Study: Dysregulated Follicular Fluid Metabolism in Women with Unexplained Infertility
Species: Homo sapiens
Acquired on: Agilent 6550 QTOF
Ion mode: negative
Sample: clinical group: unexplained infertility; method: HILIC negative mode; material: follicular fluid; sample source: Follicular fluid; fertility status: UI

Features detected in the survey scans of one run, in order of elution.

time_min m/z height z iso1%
13.75 353.0492 4.8e2 - -
13.75 163.0022 4.3e2 - -
13.80 175.0427 9.7e2 - -
13.81 133.0146 5.0e2 - -
13.81 162.0200 4.4e2 - -
13.81 142.9730 3.4e2 - -
13.83 125.0244 3.5e2 - -
13.83 200.9953 3.1e2 - -
13.85 156.9398 1.1e3 - -
13.85 380.9068 4.2e2 - -
13.86 330.9195 4.8e2 - -
13.86 250.9974 3.4e2 - -
13.88 127.0401 5.6e2 - -
13.88 300.9922 4.7e2 - -
13.90 247.0385 9.2e2 - -
13.90 213.0024 3.6e2 - -
13.93 260.9176 8.8e2 - -
13.93 210.9746 3.6e2 - -
13.95 170.8310 5.0e2 - -
14.00 292.8918 3.6e2 - -
14.03 365.2704 3.2e2 - -
14.06 330.9215 7.6e2 - -
14.06 210.9327 5.2e2 - -
14.08 229.0535 8.7e2 - -
14.08 232.9855 3.7e2 - -
14.10 236.9136 5.6e2 - -
14.10 213.0029 3.0e2 - -
14.11 188.9815 6.3e2 - -
14.11 136.8619 4.4e2 - -
14.11 215.0007 4.0e2 - -
14.15 115.9201 7.2e2 - -
14.15 272.9372 5.1e2 - -
14.15 417.0745 2.8e2 - -
14.16 116.9946 5.0e2 - -
14.16 380.9069 4.4e2 - -
14.18 302.9289 7.5e2 - -
14.18 218.9909 3.9e2 - -
14.18 172.8303 3.5e2 - -
14.21 128.0348 5.7e2 - -
14.21 196.9857 5.1e2 - -
14.21 332.9168 3.1e2 - -
14.23 130.8892 4.8e2 - -
14.23 235.9187 4.5e2 - -
14.23 338.8946 3.2e2 - -
14.25 127.0404 5.9e2 - -
14.25 194.9056 5.3e2 - -
14.25 282.9988 4.1e2 - -
14.25 313.9064 4.0e2 - -
14.26 214.9134 4.2e2 - -
14.28 229.0516 6.5e2 - -
14.30 175.9491 4.3e2 - -
14.30 218.9859 2.9e2 - -
14.31 332.9979 4.2e2 - -
14.35 276.9325 9.9e2 - -
14.35 278.9298 4.0e2 - -
14.35 326.1874 4.0e2 - -
14.35 288.9097 3.9e2 - -
14.36 159.0283 3.2e2 - -
14.38 330.9165 6.9e2 - -
14.38 173.9569 4.7e2 - -
14.40 142.9724 3.5e2 - -
14.41 212.9698 5.8e2 - -
14.41 128.0101 4.8e2 - -
14.43 448.2366 2.6e2 - -
14.45 229.0542 6.7e2 - -
14.45 214.9149 4.6e2 - -
14.45 163.0003 4.5e2 - -
14.46 197.9573 1.1e3 - -
14.46 179.0541 9.9e2 - -
14.48 112.9856 4.0e2 - -
14.50 380.9066 5.3e2 - -
14.50 264.9919 3.1e2 - -
14.51 259.9209 1.1e3 - -
14.51 199.9543 6.7e2 - -
14.51 338.8947 5.4e2 - -
14.53 215.0083 7.2e2 - -
14.55 259.9183 1.0e3 - -
14.55 172.8314 3.8e2 - -
14.56 215.0559 5.2e2 - -
14.56 168.9923 4.6e2 - -
14.56 417.0748 3.8e2 - -
14.58 220.9831 4.2e2 - -
14.58 272.9376 4.2e2 - -
14.58 356.9950 3.4e2 - -
14.60 236.9113 7.6e2 - -
14.60 365.2702 4.5e2 - -
14.61 153.0197 6.0e2 - -
14.61 163.0041 5.9e2 - -
14.61 313.9091 4.3e2 - -
14.61 127.0403 3.2e2 - -
14.63 128.0339 4.1e2 - -
14.65 257.9224 1.0e3 - -
14.65 338.8909 3.9e2 - -
14.68 215.0074 6.7e2 - -
14.68 128.8916 2.9e2 - -
14.70 292.8916 7.4e2 - -
14.70 283.2609 4.4e2 - -
14.70 158.8465 3.7e2 - -
14.71 170.9876 6.6e2 - -
14.71 118.0294 4.7e2 - -
14.73 115.9179 7.9e2 - -
14.73 448.3072 7.1e2 - -
14.73 166.8337 3.2e2 - -
14.73 171.0195 3.2e2 - -
14.75 115.9202 7.6e2 - -
14.75 162.0200 6.3e2 - -
14.75 169.0146 4.6e2 - -
14.75 300.9900 4.2e2 - -
14.75 365.2672 4.0e2 - -
14.76 194.0461 8.3e2 - -
14.76 343.9941 7.5e2 - -
14.78 194.0441 7.3e2 - -
14.80 195.8105 9.0e2 - -
14.80 283.2645 6.6e2 - -
14.80 220.9869 3.0e2 - -
14.81 194.9035 7.9e2 - -
14.81 116.9274 7.9e2 - -
14.81 158.9521 5.1e2 - -
14.81 335.9032 4.7e2 - -
14.83 128.0355 4.8e2 - -
14.83 196.9853 4.7e2 - -
14.83 250.9946 4.6e2 - -
14.83 401.0037 3.6e2 - -
14.85 314.9052 9.3e2 - -
14.86 125.0239 5.0e2 - -
14.86 215.0355 3.9e2 - -
14.86 137.8908 3.1e2 - -
14.88 100.0040 3.5e2 - -
14.90 272.9367 5.6e2 - -
14.90 252.9431 4.5e2 - -
14.90 130.8857 4.1e2 - -
14.91 332.9162 5.3e2 - -
14.93 176.9498 1.0e3 - -
14.93 236.9161 1.0e3 - -
14.93 215.0026 7.0e2 - -
14.93 242.9890 2.8e2 - -
14.95 170.8323 4.9e2 - -
14.95 268.9857 4.5e2 - -
14.96 339.2017 4.5e2 - -
14.96 158.9511 4.3e2 - -
14.96 142.9730 3.4e2 - -
14.96 168.8353 3.4e2 - -
14.98 188.9653 4.8e2 - -
15.00 176.9468 1.0e3 - -
15.01 163.0243 8.4e2 - -
15.01 103.0030 8.3e2 - -
15.01 365.2690 4.6e2 - -
15.03 194.9870 3.8e2 - -
15.03 277.9328 3.2e2 - -
15.03 440.8743 3.2e2 - -
15.05 163.0204 1.1e3 - -
15.05 159.0298 4.8e2 - -
15.06 313.9085 5.7e2 - -
15.06 385.1509 5.3e2 - -
15.06 212.9281 5.1e2 - -
15.06 210.9724 3.5e2 - -
15.08 272.9344 5.9e2 - -
15.11 326.1874 4.2e2 - -
15.11 246.9429 4.0e2 - -
15.11 252.9394 3.6e2 - -
15.13 163.0045 8.2e2 - -
15.13 175.9482 6.3e2 - -
15.13 252.9245 4.4e2 - -
15.13 264.9912 3.7e2 - -
15.15 134.0608 4.3e2 - -
15.16 199.9538 6.1e2 - -
15.16 301.9339 3.3e2 - -
15.18 339.2018 4.1e2 - -
15.18 182.9906 3.1e2 - -
15.20 288.9061 6.8e2 - -
15.20 380.9056 6.4e2 - -
15.20 133.0144 5.6e2 - -
15.20 216.9082 4.2e2 - -
15.20 168.8359 4.1e2 - -
15.20 315.9049 3.3e2 - -
15.21 512.2937 5.6e2 - -
15.21 401.0058 5.2e2 - -
15.21 128.0354 4.9e2 - -
15.21 417.0737 4.3e2 - -
15.21 123.0062 3.8e2 - -
15.21 140.9775 3.7e2 - -
15.21 313.1663 3.2e2 - -
15.23 236.9804 7.8e2 - -
15.23 509.2754 7.8e2 - -
15.23 212.9680 5.8e2 - -
15.23 155.8663 5.0e2 - -
15.26 337.8986 7.0e2 - -
15.26 332.9169 6.7e2 - -
15.26 302.9289 5.9e2 - -
15.26 200.9973 4.0e2 - -
15.28 128.8918 6.8e2 - -
15.28 158.9475 5.2e2 - -
15.28 250.9932 4.6e2 - -
15.28 275.9362 3.9e2 - -
15.28 370.8694 3.9e2 - -
15.28 232.9824 3.6e2 - -
15.30 175.9483 7.2e2 - -
15.30 254.9880 5.4e2 - -
15.31 188.9673 5.4e2 - -
15.33 199.9558 6.1e2 - -
15.33 396.8660 4.7e2 - -
15.33 170.9891 4.3e2 - -
15.33 417.0050 3.9e2 - -
15.33 252.9946 3.8e2 - -
15.33 345.0908 3.7e2 - -
15.33 178.9942 3.6e2 - -
15.35 324.9984 4.0e2 - -
15.36 212.9298 6.0e2 - -
15.36 344.9954 3.6e2 - -
15.36 167.0210 3.1e2 - -
15.36 187.0002 3.0e2 - -
15.38 270.8982 6.4e2 - -
15.38 215.0324 5.5e2 - -
15.38 109.0286 5.1e2 - -
15.38 128.0327 4.4e2 - -
15.38 284.9981 3.5e2 - -
15.40 278.9230 4.5e2 - -
15.41 115.0368 5.3e2 - -
15.41 293.8923 3.7e2 - -
15.43 200.9966 4.7e2 - -
15.43 643.2444 4.7e2 - -
15.43 226.9933 2.9e2 - -
15.45 112.9849 5.6e2 - -
15.45 318.8885 5.1e2 - -
15.45 166.8348 3.8e2 - -
15.46 266.9893 5.7e2 - -
15.46 278.9917 4.5e2 - -
15.48 249.9743 4.5e2 - -
15.48 261.9166 2.7e2 - -
15.50 188.9664 5.1e2 - -
15.50 284.9911 4.5e2 - -
15.51 255.2300 7.2e2 - -
15.51 277.9312 6.5e2 - -
15.51 245.0052 4.5e2 - -
15.51 233.0051 4.4e2 - -
15.51 201.0002 4.1e2 - -
15.53 170.9877 6.5e2 - -
15.53 132.9953 6.1e2 - -
15.53 147.0086 4.7e2 - -
15.59 248.0433 5.6e2 - -
15.60 199.9535 7.0e2 - -
15.60 358.9842 3.8e2 - -
15.60 252.9949 3.1e2 - -
15.62 215.0014 9.8e2 - -
15.62 176.0114 9.1e2 - -
15.62 137.0248 6.2e2 - -
15.64 440.8730 5.1e2 - -
15.64 238.9169 4.1e2 - -
15.64 128.9980 3.3e2 - -
15.65 290.9064 6.4e2 - -
15.65 370.8690 5.8e2 - -
15.65 264.9866 5.1e2 - -
15.65 152.0040 4.5e2 - -
15.65 158.9867 3.1e2 - -
15.65 270.9446 2.6e2 - -
15.65 460.9691 2.4e2 - -
15.67 133.0140 7.7e2 - -
15.67 316.9021 4.9e2 - -
15.71 176.0082 6.8e2 - -
15.71 298.9970 5.2e2 - -
15.71 200.9982 4.1e2 - -
15.71 346.8763 3.3e2 - -
15.72 206.9914 5.9e2 - -
15.72 210.9733 4.9e2 - -
15.72 200.9941 4.6e2 - -
15.72 204.9883 4.5e2 - -
15.72 216.9915 4.4e2 - -
15.72 448.3101 2.9e2 - -
15.76 283.2633 6.8e2 - -
15.76 252.9260 6.7e2 - -
15.76 249.9758 3.3e2 - -
15.76 447.0535 2.8e2 - -
15.81 263.0853 8.5e2 - -
15.81 170.8320 6.9e2 - -
15.81 180.9907 5.7e2 - -
15.81 358.9913 5.0e2 - -
15.81 193.0334 4.5e2 - -
15.83 404.1290 1.1e3 - -
15.83 242.9845 5.0e2 - -
15.83 334.9983 3.9e2 - -
15.84 268.9865 8.4e2 - -
15.84 169.0138 8.2e2 - -
15.84 339.2000 6.2e2 - -
15.84 380.9073 5.9e2 - -
15.84 344.9955 5.5e2 - -
15.88 115.0388 4.8e2 - -
15.88 275.9341 4.7e2 - -
15.88 372.8582 3.9e2 - -
15.88 399.0011 3.5e2 - -
15.92 132.9003 5.8e2 - -
15.92 165.0200 5.5e2 - -
15.92 222.9875 4.7e2 - -
15.92 130.9923 4.5e2 - -
15.92 142.9914 3.4e2 - -
15.92 251.0376 3.4e2 - -
15.92 254.9392 3.2e2 - -
15.93 168.9633 1.1e3 - -
15.93 297.0244 6.5e2 - -
15.93 397.2070 5.0e2 - -
15.93 140.9963 4.6e2 - -
15.93 278.9985 4.1e2 - -
15.93 374.9968 3.5e2 - -
15.99 171.0192 6.6e2 - -
15.99 253.0206 5.1e2 - -
15.99 127.0038 4.7e2 - -
15.99 352.8591 4.2e2 - -
15.99 302.9277 3.7e2 - -
15.99 371.8718 3.1e2 - -
16.01 417.0712 1.1e3 - -
16.01 170.9869 9.0e2 - -
16.01 129.0199 7.3e2 - -
16.01 194.9824 5.7e2 - -
16.01 250.0414 4.4e2 - -
16.01 275.8836 4.4e2 - -
16.01 295.8870 4.0e2 - -
16.02 246.9410 9.8e2 - -
16.02 326.1879 8.2e2 - -
16.02 168.9915 7.5e2 - -
16.02 272.8948 6.4e2 - -
16.02 202.9997 5.8e2 - -
16.02 294.9880 5.6e2 - -
16.02 139.0035 5.2e2 - -
16.02 306.9949 4.9e2 - -
16.02 249.9736 4.1e2 - -
16.04 215.0309 9.2e2 - -
16.04 216.9950 8.3e2 - -
16.04 327.0104 7.9e2 - -
16.04 311.9088 7.8e2 - -
16.04 346.8787 7.7e2 - -
16.04 188.9690 7.3e2 - -
16.04 212.0018 6.0e2 - -
16.04 278.9885 5.9e2 - -
16.04 300.9710 5.5e2 - -
16.04 302.9886 5.2e2 - -
16.04 128.0350 4.8e2 - -
16.04 371.0176 4.3e2 - -
16.08 211.9304 8.8e2 - -
16.08 212.9693 8.7e2 - -
16.08 396.8652 8.4e2 - -
16.08 202.9954 7.5e2 - -
16.08 373.0826 6.3e2 - -
16.08 306.9996 5.3e2 - -
16.12 163.0038 1.1e3 - -
16.12 272.9358 1.0e3 - -
16.12 356.9950 9.6e2 - -
16.12 401.0022 9.5e2 - -
16.12 154.9937 7.8e2 - -
16.12 211.9983 7.7e2 - -
16.12 268.9905 7.3e2 - -
16.12 196.9892 7.2e2 - -
16.12 195.9056 4.9e2 - -
16.12 436.9755 4.8e2 - -
16.12 250.0383 4.5e2 - -
16.12 418.0759 4.3e2 - -
16.12 397.0274 4.1e2 - -
16.12 215.0582 3.3e2 - -
16.12 425.0236 3.1e2 - -
16.16 133.0137 1.1e3 - -
16.16 335.9018 8.8e2 - -
16.16 177.0198 8.6e2 - -
16.16 190.9980 8.6e2 - -
16.16 291.0068 6.8e2 - -
16.16 220.9901 6.7e2 - -
16.16 219.0512 6.7e2 - -
16.16 317.0953 6.6e2 - -
16.16 169.8340 6.3e2 - -
16.16 256.9941 6.2e2 - -
16.16 283.2599 6.2e2 - -
16.16 132.9005 5.6e2 - -
16.16 296.8909 4.9e2 - -
16.16 115.0401 4.9e2 - -
16.16 128.9969 4.6e2 - -
16.16 101.0243 4.6e2 - -
16.16 142.9728 4.6e2 - -
16.16 347.0866 4.4e2 - -
16.16 150.0298 3.8e2 - -
16.18 162.0194 1.1e3 - -
16.18 220.9857 1.0e3 - -
16.18 266.9932 9.0e2 - -
16.18 136.9356 8.0e2 - -
16.18 264.9945 7.1e2 - -
16.18 153.0202 6.8e2 - -
16.18 398.8626 6.5e2 - -
16.18 113.0245 5.9e2 - -
16.18 140.9747 4.7e2 - -
16.18 137.0212 4.2e2 - -
16.18 171.8316 3.4e2 - -
16.20 134.9751 1.1e3 - -
16.20 370.8665 1.0e3 - -
16.20 364.8901 9.9e2 - -
16.20 250.9929 9.8e2 - -
16.20 146.9875 9.5e2 - -
16.20 274.0507 9.3e2 - -
16.20 401.0065 9.0e2 - -
16.20 323.0114 8.1e2 - -
16.20 169.0128 8.0e2 - -
16.20 152.9955 6.9e2 - -
16.20 372.8640 6.5e2 - -
16.20 240.9909 6.5e2 - -
16.20 308.9985 6.5e2 - -
